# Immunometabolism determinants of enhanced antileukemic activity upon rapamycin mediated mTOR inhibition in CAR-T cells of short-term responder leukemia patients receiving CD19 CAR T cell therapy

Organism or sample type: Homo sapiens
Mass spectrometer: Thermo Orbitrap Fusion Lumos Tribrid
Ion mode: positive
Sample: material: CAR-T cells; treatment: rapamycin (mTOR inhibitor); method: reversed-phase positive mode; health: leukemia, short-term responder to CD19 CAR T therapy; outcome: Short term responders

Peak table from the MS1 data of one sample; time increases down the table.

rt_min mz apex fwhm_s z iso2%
15.76 539.148 1.8e6 3 1 -
15.76 308.026 1.5e6 4 - -
15.76 224.063 1.2e6 3 - -
15.76 424.254 1.0e6 42 - -
15.76 373.081 9.8e5 3 - -
15.76 152.107 9.3e5 99 - -
15.76 450.306 8.9e5 41 - -
15.76 337.203 8.2e5 25 - -
15.76 442.389 6.8e5 3 - -
15.76 374.290 4.4e5 5 - -
15.77 429.089 1.9e6 3 - -
15.77 281.051 1.6e6 3 - -
15.77 322.078 1.6e6 4 - -
15.77 503.108 1.5e6 3 - -
15.77 460.291 1.2e6 54 - -
15.77 316.176 1.2e6 56 - -
15.77 465.394 9.8e5 6 - -
15.77 225.061 8.7e5 3 - -
15.77 225.043 6.7e5 2 - -
15.77 161.132 6.7e5 17 - -
15.77 1149.321 5.8e5 4 - -
15.77 197.154 5.4e5 7 - -
15.77 350.217 2.0e6 83 - -
15.77 163.112 1.0e6 143 - -
15.77 552.338 5.1e5 5 - -
15.78 374.254 1.9e6 60 - -
15.78 402.249 1.3e6 62 - -
15.78 365.235 9.6e5 51 - -
15.78 853.234 9.5e5 7 1 -
15.78 364.197 8.5e5 95 - -
15.78 386.254 7.3e5 65 - -
15.78 423.276 6.6e5 15 - -
15.78 482.421 5.9e5 9 - -
15.78 407.245 5.8e5 10 - -
15.78 400.270 5.7e5 3 - -
15.78 342.191 5.0e5 7 - -
15.78 265.216 4.4e5 5 - -
15.79 454.265 1.3e6 73 - -
15.79 740.524 8.1e5 21 - -
15.79 203.220 6.0e5 7 - -
15.79 512.306 5.3e5 5 - -
15.79 297.206 5.1e5 6 - -
15.80 281.175 1.2e6 70 - -
15.80 852.234 9.4e5 7 - -
15.80 276.181 7.5e5 56 - -
15.80 405.267 6.4e5 29 - -
15.80 490.337 6.0e5 6 - -
15.80 161.096 5.8e5 11 - -
15.81 221.117 6.7e5 23 - -
15.81 495.298 5.8e5 6 - -
15.81 463.414 5.8e5 3 - -
15.82 170.118 5.2e5 5 - -
15.82 483.296 5.0e5 4 - -
15.83 362.254 8.1e5 36 - -
15.83 416.228 7.8e5 6 - -
15.83 528.462 5.9e5 16 - -
15.83 279.195 5.8e5 5 - -
15.84 448.291 1.5e6 57 - -
15.84 258.170 8.6e5 104 - -
15.84 449.361 6.5e5 7 - -
15.84 225.149 6.2e5 28 - -
15.84 151.148 6.1e5 14 - -
15.84 810.601 5.9e5 5 - -
15.85 292.176 9.6e5 102 - -
15.85 375.362 7.2e5 7 - -
15.85 272.186 6.2e5 9 - -
15.85 478.265 5.6e5 9 - -
15.86 122.101 1.3e6 13 - -
15.86 399.238 7.6e5 41 - -
15.86 423.199 5.9e5 7 - -
15.87 122.101 1.5e6 16 - -
15.87 494.296 1.2e6 81 - -
15.87 393.373 1.2e6 10 - -
15.87 444.405 1.0e6 13 - -
15.87 550.322 6.9e5 15 - -
15.87 343.211 6.9e5 10 - -
15.87 529.262 6.1e5 9 - -
15.88 344.243 9.1e5 60 - -
15.88 506.332 7.9e5 56 - -
15.88 427.269 5.1e5 4 - -
15.88 420.223 4.8e5 8 - -
15.89 255.159 1.4e6 88 - -
15.89 316.212 1.3e6 53 - -
15.89 748.528 1.2e6 35 - -
15.89 766.538 1.1e6 34 - -
15.89 336.238 9.2e5 54 - -
15.89 391.357 8.5e5 11 - -
15.89 351.326 7.7e5 13 - -
15.89 286.201 7.5e5 50 - -
15.89 374.290 6.9e5 10 - -
15.89 299.062 6.9e5 4 - -
15.89 498.416 6.1e5 3 - -
15.89 554.478 6.0e5 13 - -
15.89 229.144 5.0e5 4 - -
15.89 480.317 4.7e5 5 - -
15.90 464.285 1.5e6 59 - -
15.90 410.275 1.5e6 46 - -
15.90 123.964 1.4e6 7 - -
15.90 102.128 1.4e6 90 - -
15.90 446.275 1.1e6 61 - -
15.90 409.260 8.8e5 109 - -
15.90 181.086 8.4e5 101 - -
15.90 358.259 6.8e5 24 - -
15.90 407.352 6.6e5 10 - -
15.90 400.269 6.5e5 13 - -
15.90 342.300 6.3e5 6 - -
15.90 313.201 6.1e5 7 - -
15.90 192.102 6.0e5 35 - -
15.90 244.191 5.5e5 6 - -
15.90 340.357 5.5e5 5 - -
15.90 415.233 5.3e5 3 - -
15.90 416.301 5.0e5 5 - -
15.90 346.259 5.0e5 10 - -
15.90 386.290 4.7e5 6 - -
15.91 426.270 1.1e6 57 - -
15.91 455.264 5.3e5 7 - -
15.91 445.242 5.1e5 6 - -
15.92 360.202 1.3e6 62 - -
15.92 344.207 1.2e6 14 - -
15.92 406.280 8.9e5 65 - -
15.92 332.243 8.7e5 64 - -
15.92 444.296 8.3e5 32 - -
15.92 427.398 8.2e5 8 - -
15.92 464.249 7.7e5 21 - -
15.92 315.180 6.2e5 11 - -
15.92 512.432 5.4e5 6 - -
15.92 248.170 4.3e5 4 - -
15.93 430.244 7.7e5 63 - -
15.93 749.531 6.4e5 6 - -
15.93 488.322 6.3e5 13 - -
15.93 363.220 5.7e5 3 - -
15.93 390.285 5.0e5 7 - -
15.93 538.322 4.6e5 7 - -
15.94 388.269 1.1e6 50 - -
15.94 512.307 5.6e5 6 - -
15.94 524.342 5.2e5 7 - -
15.95 706.192 1.5e6 5 - -
15.95 453.395 1.1e6 8 - -
15.95 454.426 8.9e5 8 - -
15.95 368.228 6.2e5 9 - -
15.95 337.201 6.1e5 4 - -
15.95 149.132 6.1e5 16 - -
15.95 458.385 5.1e5 9 - -
15.95 356.207 4.5e5 9 - -
15.96 416.264 1.1e6 46 - -
15.96 480.280 8.3e5 53 - -
15.96 366.212 6.1e5 15 - -
15.96 237.111 5.3e5 7 - -
15.97 121.089 1.8e6 103 - -
15.97 504.318 9.8e5 41 - -
15.97 449.399 5.6e5 13 - -
15.97 379.212 4.8e5 4 - -
15.98 348.238 1.9e6 56 - -
15.98 378.249 1.6e6 49 - -
15.98 300.181 1.4e6 73 - -
15.98 410.239 1.2e6 87 - -
15.98 318.228 1.2e6 55 - -
15.98 418.280 1.1e6 54 - -
15.98 159.117 1.1e6 104 - -
15.98 217.105 1.0e6 70 - -
15.98 498.452 8.6e5 17 - -
15.98 475.377 7.6e5 7 - -
15.98 477.467 6.9e5 4 - -
15.98 430.316 6.8e5 10 - -
15.98 279.232 6.6e5 21 - -
15.98 342.227 6.3e5 22 - -
15.98 416.228 5.4e5 4 - -
15.98 370.192 4.7e5 7 - -
15.98 424.415 4.7e5 4 - -
15.99 390.249 2.0e6 57 - -
15.99 418.244 1.6e6 76 - -
15.99 105.954 1.2e6 4 - -
15.99 381.228 1.0e6 107 - -
15.99 952.300 9.2e5 13 - -
15.99 339.217 7.0e5 23 - -
15.99 495.257 6.3e5 11 - -
15.99 453.210 6.1e5 15 - -
15.99 111.044 5.6e5 12 - -
15.99 444.259 5.5e5 14 - -
16.00 497.236 7.6e5 5 - -
16.00 279.121 6.9e5 7 - -
16.00 203.220 6.9e5 8 - -
16.00 302.160 6.8e5 28 - -
16.00 555.278 6.3e5 8 - -
16.00 559.309 6.3e5 4 - -
16.00 272.186 5.9e5 6 - -
16.00 359.168 5.4e5 8 - -
16.01 438.270 1.6e6 92 - -
16.01 432.259 1.4e6 64 - -
16.01 404.228 1.2e6 47 - -
16.01 954.299 9.3e5 8 - -
16.01 474.270 8.2e5 23 - -
16.01 311.222 8.1e5 28 - -
16.01 319.195 8.0e5 24 - -
16.01 467.225 6.0e5 7 - -
16.01 499.289 5.9e5 9 - -
16.01 138.100 5.4e5 9 - -
16.01 359.206 5.3e5 14 - -
16.01 489.231 4.6e5 4 - -
16.01 414.248 4.5e5 8 - -
